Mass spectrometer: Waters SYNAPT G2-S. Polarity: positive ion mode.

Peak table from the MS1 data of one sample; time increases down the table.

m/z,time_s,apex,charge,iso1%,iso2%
969.730,803,6.4e2,-,-,-
736.553,803,5.6e2,-,-,-
101.963,803,5.5e2,-,-,-
890.673,803,4.9e2,-,-,-
1001.685,807,6.8e2,-,-,-
769.594,813,6.1e2,-,-,-
867.615,815,6.7e2,-,-,-
332.330,815,6.3e2,-,-,-
639.487,817,6.4e2,-,-,-
977.686,817,6.2e2,-,-,-
606.611,817,6.1e2,-,-,-
736.524,817,6.0e2,-,-,-
959.646,817,5.4e2,-,-,-
599.498,819,5.9e2,-,-,-
113.963,819,5.2e2,-,-,-
770.603,821,6.9e2,-,-,-
874.674,824,6.8e2,-,-,-
701.405,824,6.2e2,-,-,-
871.565,826,6.3e2,-,-,-
937.738,826,5.8e2,-,-,-
685.501,830,6.9e2,-,-,-
845.611,830,6.4e2,-,-,-
189.113,832,5.9e2,-,-,-
847.647,832,5.6e2,-,-,-
861.619,832,5.4e2,-,-,-
767.582,836,6.8e2,-,-,-
297.217,836,6.4e2,-,-,-
770.607,836,6.2e2,-,-,-
869.647,838,5.3e2,-,-,-
724.569,840,5.5e2,-,-,-
523.469,842,6.3e2,-,-,-
682.523,850,6.9e2,-,-,-
814.526,850,6.5e2,-,-,-
738.608,854,6.1e2,-,-,-
798.539,856,6.8e2,-,-,-
